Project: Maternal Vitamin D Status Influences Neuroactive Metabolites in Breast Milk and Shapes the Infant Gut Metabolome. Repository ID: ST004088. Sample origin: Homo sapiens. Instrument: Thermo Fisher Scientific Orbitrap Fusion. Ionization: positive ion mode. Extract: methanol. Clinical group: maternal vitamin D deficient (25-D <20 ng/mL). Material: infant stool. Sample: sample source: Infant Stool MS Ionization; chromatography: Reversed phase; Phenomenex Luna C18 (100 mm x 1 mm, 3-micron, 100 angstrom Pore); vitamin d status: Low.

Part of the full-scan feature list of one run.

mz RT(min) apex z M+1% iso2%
545.994 13.79 1.7e4 3 71 -
258.161 13.80 5.4e4 2 36 -
557.011 13.80 2.6e4 - - -
542.336 13.80 2.2e4 - - -
302.102 13.80 1.8e4 - - -
526.312 13.81 2.1e4 - - -
319.129 13.82 2.7e4 1 24 -
540.319 13.84 7.6e4 3 56 -
557.345 13.84 1.8e4 3 62 -
553.257 13.84 3.4e4 - - -
542.670 13.84 1.8e4 - - -
560.336 13.85 2.2e4 3 83 -
211.097 13.85 2.0e4 - - -
566.355 13.85 1.8e4 3 84 -
427.290 13.85 1.6e4 - - -
606.405 13.86 3.0e4 - - -
589.378 13.86 2.8e4 - - -
571.686 13.86 2.1e4 3 73 -
634.436 13.86 1.5e4 - - -
554.660 13.87 7.9e4 3 83 -
545.660 13.87 2.5e4 - - -
286.058 13.87 2.1e4 - - -
540.988 13.87 1.9e4 - - -
584.010 13.88 3.8e4 - - -
283.050 13.88 3.3e4 - - -
389.268 13.88 1.9e4 - - -
284.058 13.89 2.5e4 - - -
444.316 13.89 1.5e4 - - -
371.335 13.90 2.7e4 - - -
569.335 13.90 6.7e4 3 70 -
371.227 13.90 1.6e4 - - -
371.329 13.91 4.5e4 - - -
130.123 13.93 1.2e5 1 8 -
219.138 13.93 8.2e4 - - -
584.345 13.94 3.3e4 3 58 -
570.004 13.95 3.0e4 - - -
633.404 13.95 2.3e4 1 38 -
312.217 13.95 1.7e4 - - -
161.604 13.97 3.1e4 2 24 -
258.151 13.97 9.5e4 2 32 -
256.154 13.97 2.4e4 - - -
175.620 13.97 2.3e4 - - -
284.186 13.97 2.0e4 - - -
296.186 13.97 1.8e4 - - -
513.299 13.98 1.0e5 1 31 5
362.200 13.98 6.2e4 1 21 -
392.279 13.98 4.8e4 1 22 -
426.267 13.98 2.6e4 1 24 -
298.201 13.98 2.3e4 - - -
598.686 13.98 2.1e4 - - -
282.170 13.98 2.0e4 - - -
489.299 13.98 1.6e4 - - -
196.643 13.99 7.7e4 2 29 -
168.612 13.99 6.1e4 2 24 -
162.112 13.99 2.5e4 - - -
154.596 13.99 2.3e4 - - -
324.217 13.99 1.8e4 - - -
270.170 13.99 1.8e4 - - -
118.065 13.99 1.5e4 - - -
146.060 14.01 8.6e4 - - -
599.020 14.01 2.3e4 - - -
223.133 14.02 4.2e4 1 15 -
129.055 14.03 8.7e4 - - -
613.361 14.05 1.6e4 - - -
488.343 14.05 1.5e4 - - -
165.091 14.06 4.5e4 1 12 -
271.118 14.06 2.7e4 - - -
339.220 14.06 2.4e4 - - -
471.316 14.07 1.9e4 - - -
163.039 14.07 1.6e4 - - -
253.107 14.08 1.9e4 - - -
371.301 14.14 5.1e4 1 19 -
361.233 14.14 3.4e4 - - -
333.144 14.15 1.1e5 1 23 -
301.118 14.15 9.2e4 1 18 -
532.369 14.15 2.0e4 1 44 -
515.342 14.15 2.0e4 - - -
319.129 14.18 8.2e4 1 18 -
302.102 14.18 3.0e4 1 22 -
262.988 14.18 1.8e4 - - -
129.055 14.19 9.4e4 - - -
292.202 14.21 3.7e4 1 22 -
461.948 14.21 1.8e4 - - -
423.274 14.23 4.0e4 1 34 -
476.623 14.23 1.8e4 3 72 -
391.759 14.23 1.5e4 - - -
315.134 14.24 7.6e4 1 24 -
434.257 14.24 2.6e4 1 31 -
310.230 14.26 2.7e4 - - -
383.246 14.27 2.8e4 - - -
207.124 14.27 2.9e4 - - -
491.299 14.27 1.9e4 3 72 -
576.395 14.29 2.3e4 - - -
559.368 14.29 1.9e4 - - -
318.173 14.29 1.6e4 - - -
555.273 14.30 9.3e4 1 30 -
354.285 14.30 8.0e4 1 19 -
331.209 14.30 5.2e4 - - -
129.055 14.32 9.5e4 - - -
198.149 14.33 4.0e4 - - -
371.301 14.35 4.6e4 - - -
505.974 14.35 2.4e4 3 80 -
620.420 14.35 2.4e4 - - -
214.180 14.37 3.6e4 - - -
246.161 14.38 9.5e4 2 29 -
603.394 14.38 2.1e4 - - -
270.161 14.38 1.7e4 - - -
520.649 14.38 2.4e4 - - -
520.984 14.41 1.8e4 - - -
165.983 14.41 1.8e4 - - -
387.253 14.42 9.1e4 - - -
304.158 14.42 4.4e4 1 14 -
351.232 14.42 4.2e4 1 27 -
440.300 14.42 2.2e4 - - -
535.325 14.42 2.0e4 3 79 -
369.242 14.44 6.0e4 1 27 -
550.000 14.44 1.5e4 3 70 -
558.238 14.44 1.5e4 - - -
228.136 14.45 5.6e4 - - -
127.016 14.45 4.8e4 - - -
333.242 14.45 2.1e4 - - -
333.144 14.45 5.8e4 1 20 -
205.060 14.45 4.0e4 - - -
388.256 14.45 2.9e4 - - -
491.263 14.45 1.8e4 1 32 -
213.160 14.45 1.7e4 - - -
301.118 14.46 5.7e4 1 19 -
524.306 14.46 2.3e4 1 38 31
647.420 14.46 1.8e4 - - -
323.206 14.47 2.0e4 - - -
371.340 14.47 2.0e4 - - -
129.055 14.51 8.7e4 - - -
564.675 14.52 1.8e4 - - -
493.181 14.53 1.6e4 - - -
347.160 14.53 1.6e4 - - -
292.158 14.54 6.2e4 - - -
346.227 14.54 2.5e4 - - -
319.129 14.55 5.8e4 1 18 -
302.102 14.55 2.7e4 1 20 -
475.171 14.58 2.0e4 - - -
130.123 14.61 4.0e4 - - -
315.134 14.62 5.5e4 1 18 -
368.241 14.62 3.7e4 2 41 -
371.301 14.64 5.2e4 1 22 -
129.055 14.65 9.4e4 - - -
276.199 14.65 1.9e4 - - -
147.065 14.66 7.1e4 - - -
408.282 14.67 7.7e4 1 13 -
519.227 14.69 2.5e4 1 40 -
442.316 14.70 7.7e4 1 30 -
252.635 14.70 3.1e4 - - -
141.091 14.70 1.9e4 - - -
390.254 14.71 3.1e4 2 45 -
447.271 14.71 1.5e4 - - -
152.016 14.72 3.7e4 - - -
373.264 14.72 1.8e4 - - -
522.235 14.72 1.8e4 - - -
144.138 14.73 5.9e4 - - -
451.305 14.75 3.2e4 1 24 -
371.301 14.77 4.9e4 - - -
300.199 14.78 2.4e4 - - -
371.336 14.79 2.8e4 - - -
271.169 14.80 3.9e4 - - -
491.166 14.81 1.7e4 - - -
297.066 14.81 1.7e4 - - -
387.253 14.81 3.3e4 - - -
240.181 14.81 2.3e4 - - -
423.274 14.84 3.5e4 1 29 -
221.154 14.85 2.9e4 - - -
239.164 14.86 1.8e4 - - -
371.301 14.86 4.8e4 1 18 -
257.175 14.86 2.4e4 - - -
283.169 14.88 1.6e4 - - -
274.274 14.88 7.9e4 1 19 -
285.290 14.88 3.6e4 - - -
535.337 14.88 3.4e4 1 31 -
403.248 14.88 1.9e4 - - -
475.171 14.90 2.4e4 1 32 -
301.695 14.90 1.7e4 2 50 -
581.757 14.90 1.7e4 2 53 -
507.258 14.90 3.0e4 1 32 -
269.175 14.90 2.9e4 - - -
331.227 14.90 2.2e4 - - -
152.995 14.90 1.9e4 - - -
129.055 14.91 8.9e4 - - -
581.255 14.92 3.2e4 1 28 -
363.165 14.93 2.5e4 - - -
230.248 14.93 1.8e4 - - -
371.329 14.94 5.5e4 - - -
465.321 14.97 1.7e4 - - -
129.055 14.97 9.0e4 - - -
371.227 15.00 1.5e4 - - -
129.055 15.02 8.7e4 - - -
500.229 15.03 1.9e4 2 41 -
371.301 15.05 4.8e4 - - -
453.230 15.07 4.0e4 - - -
375.248 15.08 2.5e4 - - -
471.241 15.08 1.6e4 - - -
387.253 15.11 4.2e4 - - -
453.321 15.12 1.9e4 - - -
200.237 15.13 3.1e4 - - -
421.258 15.13 2.6e4 1 23 -
272.177 15.15 9.6e4 2 35 -
174.957 15.15 3.0e4 - - -
397.261 15.16 1.5e4 - - -
129.055 15.16 8.5e4 - - -
125.096 15.17 6.1e4 1 12 -
192.077 15.19 1.5e4 - - -
403.092 15.22 3.3e4 1 38 -
129.055 15.23 8.6e4 - - -
316.142 15.24 3.6e4 - - -
405.263 15.24 2.5e4 1 32 -
299.139 15.24 1.4e5 1 20 -
315.134 15.24 1.0e5 1 18 -
317.149 15.24 8.6e4 1 19 -
384.295 15.24 4.2e4 - - -
423.274 15.24 4.1e4 1 32 -
389.251 15.25 4.0e4 - - -
412.327 15.25 3.6e4 1 28 -
542.350 15.25 2.2e4 - - -
367.269 15.26 1.1e5 1 21 -
318.173 15.27 4.8e4 - - -
282.701 15.27 1.8e4 - - -
302.215 15.28 8.6e4 1 19 -
371.335 15.28 2.8e4 - - -
297.175 15.28 2.5e4 - - -
214.253 15.28 2.2e4 - - -
235.667 15.29 6.8e4 2 33 -
591.345 15.29 2.9e4 1 42 -
536.321 15.29 2.1e4 - - -
156.138 15.29 1.6e4 - - -
482.311 15.29 1.6e4 - - -
260.177 15.31 6.5e4 - - -
371.329 15.31 5.1e4 - - -
620.399 15.32 2.2e4 1 40 -
298.274 15.32 1.9e4 - - -
260.678 15.33 1.8e4 - - -
371.332 15.35 4.5e4 - - -
293.196 15.35 2.7e4 - - -
555.309 15.35 1.7e4 1 33 -
425.289 15.37 3.9e4 1 28 -
284.177 15.37 1.6e4 2 48 -
324.713 15.38 5.5e4 2 40 -
442.316 15.38 5.5e4 - - -
410.290 15.39 2.2e4 - - -
519.227 15.39 1.5e4 - - -
540.335 15.40 1.7e4 - - -
260.621 15.40 1.5e4 - - -
272.258 15.41 1.1e5 1 18 -
353.247 15.41 6.3e4 1 24 -
408.282 15.41 5.0e4 1 15 -
254.248 15.41 4.9e4 - - -
315.264 15.41 2.2e4 - - -
261.622 15.41 2.4e4 - - -
252.635 15.41 2.3e4 2 37 -
522.324 15.41 2.0e4 1 37 -
443.319 15.41 1.5e4 - - -
552.337 15.42 5.1e4 1 32 -
288.290 15.42 4.6e4 1 22 -
516.208 15.43 2.7e4 - - -
258.243 15.44 5.7e4 1 19 -
518.224 15.45 2.9e4 - - -
136.017 15.45 2.5e4 - - -
145.142 15.45 2.1e4 - - -
487.236 15.45 1.6e4 - - -
136.018 15.46 3.8e4 - - -
545.554 15.46 2.5e4 - - -
136.023 15.47 7.9e4 - - -
371.301 15.47 4.0e4 - - -
554.897 15.47 2.2e4 - - -
137.019 15.49 3.0e4 1 19 -
460.363 15.49 2.0e4 1 29 -
136.033 15.49 1.8e4 - - -
179.107 15.50 3.6e4 - - -
479.189 15.50 2.2e4 - - -
555.232 15.50 1.8e4 - - -
520.309 15.53 4.3e4 - - -
333.242 15.53 1.5e4 - - -
109.011 15.54 1.8e4 - - -
334.295 15.56 3.7e4 1 24 -
299.139 15.57 1.0e5 1 19 -
136.024 15.57 9.0e4 - - -
521.312 15.57 1.8e4 - - -
317.149 15.58 4.4e4 1 22 -
316.142 15.58 2.5e4 - - -
136.033 15.58 1.9e4 - - -
569.333 15.58 1.5e4 - - -
129.055 15.60 8.0e4 - - -
568.329 15.60 4.0e4 - - -
537.353 15.60 2.7e4 1 35 -
136.033 15.60 2.2e4 - - -
136.025 15.61 6.9e4 - - -
136.010 15.62 1.7e4 - - -
304.285 15.62 1.6e4 - - -
315.134 15.63 1.1e5 1 18 -
129.055 15.64 8.6e4 - - -
274.274 15.65 3.1e4 1 19 -
548.303 15.67 9.5e4 1 36 8
273.185 15.67 9.6e4 - - -
371.300 15.69 4.3e4 1 18 -
136.018 15.69 3.9e4 - - -
173.165 15.71 7.5e4 1 11 -
392.279 15.71 2.6e4 - - -
304.230 15.71 2.9e4 1 22 -
567.315 15.73 3.9e4 - - -
273.686 15.73 2.8e4 - - -
409.295 15.74 7.3e4 1 27 -
602.352 15.74 1.9e4 - - -
462.342 15.76 3.6e4 1 30 -
140.053 15.76 2.2e4 - - -
180.138 15.76 1.9e4 - - -
297.185 15.77 1.1e5 2 39 -
136.025 15.77 3.9e4 - - -
280.263 15.77 3.6e4 1 20 -
129.070 15.77 1.5e4 - - -
371.301 15.78 4.6e4 - - -
373.273 15.80 1.2e5 1 25 -
344.189 15.80 9.1e4 1 19 -
371.329 15.80 4.4e4 - - -
465.189 15.81 3.6e4 - - -
355.263 15.82 8.9e4 1 25 -
466.197 15.82 2.5e4 1 34 -
418.262 15.82 1.9e4 - - -
435.310 15.84 1.7e4 - - -
469.352 15.85 2.2e4 1 27 -
129.055 15.86 8.8e4 - - -
455.336 15.86 7.2e4 1 29 -
420.319 15.86 2.8e4 - - -
437.326 15.88 4.3e4 - - -
219.057 15.88 1.6e4 - - -
514.245 15.89 6.8e4 2 46 -
542.350 15.89 2.5e4 1 42 -
401.305 15.89 2.4e4 1 35 -
301.221 15.89 1.5e4 - - -
485.267 15.90 1.8e4 - - -
268.263 15.91 1.5e4 - - -
250.112 15.91 4.4e4 1 15 -
371.301 15.93 3.5e4 1 20 -
170.154 15.93 2.6e4 - - -
286.274 15.94 5.1e4 1 19 -
244.191 15.96 5.4e4 1 14 -
394.301 15.96 2.2e4 - - -
226.180 15.97 5.5e4 1 19 -
442.316 15.97 2.8e4 - - -
237.148 15.97 1.7e4 - - -
371.333 15.98 3.6e4 - - -
407.279 15.98 3.4e4 1 31 -
117.070 15.99 9.6e4 1 11 -
162.103 16.00 8.9e4 1 10 -
371.301 16.00 3.6e4 - - -
368.189 16.01 7.8e4 1 23 -
320.189 16.01 6.1e4 1 19 -
299.139 16.01 2.0e4 - - -
313.321 16.01 1.6e4 - - -
387.253 16.02 3.2e4 - - -
608.279 16.03 2.5e4 2 64 -
403.092 16.04 3.4e4 - - -
538.337 16.06 3.8e4 1 34 -
371.301 16.06 4.8e4 - - -
335.258 16.06 3.2e4 1 23 -
615.373 16.07 2.4e4 - - -
371.329 16.08 3.9e4 - - -
369.348 16.09 2.3e4 - - -
449.326 16.12 2.9e4 - - -
180.138 16.12 2.4e4 - - -
295.227 16.12 2.0e4 - - -
195.138 16.13 2.4e4 - - -
371.301 16.14 4.4e4 - - -
304.062 16.15 2.8e4 - - -
469.352 16.15 2.5e4 - - -
370.295 16.15 2.2e4 - - -
330.246 16.16 3.8e4 1 25 -
217.957 16.17 9.1e4 - - -
221.074 16.18 1.0e5 1 13 -
405.263 16.18 6.8e4 1 28 -
338.729 16.18 2.8e4 2 37 -
186.131 16.18 2.3e4 - - -
392.279 16.20 2.7e4 1 25 -
642.347 16.21 4.8e4 1 42 11
553.336 16.21 3.6e4 - - -
425.311 16.21 2.9e4 - - -
442.337 16.21 2.5e4 1 19 -
371.332 16.21 3.9e4 - - -
165.983 16.24 2.0e4 - - -
568.329 16.24 1.7e4 1 41 -
475.171 16.24 1.6e4 - - -
227.164 16.24 1.5e4 - - -
467.209 16.24 2.5e4 1 31 -
148.087 16.25 3.8e4 - - -
332.316 16.25 2.7e4 1 24 -
214.180 16.25 2.2e4 - - -
140.079 16.25 1.9e4 - - -
371.330 16.27 4.7e4 - - -
117.091 16.28 5.0e4 - - -
139.112 16.28 3.9e4 - - -
489.251 16.30 1.6e4 - - -
355.263 16.31 1.1e5 1 27 -
437.326 16.31 6.1e4 1 30 -
344.316 16.31 3.2e4 - - -
211.133 16.31 2.5e4 - - -
